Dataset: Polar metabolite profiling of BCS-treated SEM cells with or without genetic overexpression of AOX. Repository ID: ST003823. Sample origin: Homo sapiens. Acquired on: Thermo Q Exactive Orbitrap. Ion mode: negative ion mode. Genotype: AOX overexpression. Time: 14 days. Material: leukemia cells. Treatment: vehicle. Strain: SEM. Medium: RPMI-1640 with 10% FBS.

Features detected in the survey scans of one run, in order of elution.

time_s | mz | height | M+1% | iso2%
673 | 424.041 | 1.1e5 | - | -
673 | 127.040 | 7.9e4 | - | -
673 | 588.012 | 7.7e4 | - | -
673 | 346.056 | 7.3e4 | - | -
674 | 135.023 | 1.5e5 | - | -
674 | 426.041 | 7.4e4 | - | -
674 | 141.092 | 7.3e4 | - | -
675 | 241.012 | 2.8e5 | 9 | -
676 | 123.999 | 1.1e6 | - | -
676 | 407.028 | 6.4e5 | - | -
676 | 353.009 | 1.7e5 | 15 | -
676 | 406.031 | 1.7e5 | - | -
676 | 580.025 | 1.3e5 | - | -
676 | 261.966 | 1.1e5 | - | -
676 | 198.061 | 1.1e5 | - | -
676 | 117.056 | 7.1e4 | - | -
676 | 107.999 | 6.0e4 | - | -
676 | 395.027 | 6.0e4 | - | -
676 | 148.994 | 6.0e4 | - | -
677 | 152.989 | 6.2e5 | - | -
677 | 132.030 | 2.6e5 | - | -
677 | 319.044 | 9.4e4 | - | -
679 | 135.025 | 1.2e5 | - | -
679 | 187.061 | 7.2e4 | - | -
680 | 197.977 | 2.7e5 | - | -
680 | 135.045 | 8.4e4 | - | -
680 | 404.028 | 6.9e4 | - | -
682 | 143.108 | 8.8e5 | - | -
682 | 87.009 | 3.9e5 | - | -
682 | 112.988 | 3.4e5 | - | -
682 | 390.036 | 1.9e5 | - | -
682 | 388.966 | 1.0e5 | - | -
683 | 88.988 | 3.5e5 | - | -
683 | 206.030 | 1.5e5 | - | -
683 | 129.030 | 1.0e5 | - | -
683 | 341.073 | 9.2e4 | - | -
683 | 127.076 | 8.6e4 | - | -
683 | 130.051 | 6.3e4 | - | -
685 | 578.960 | 4.3e5 | 28 | -
685 | 285.073 | 4.0e5 | - | -
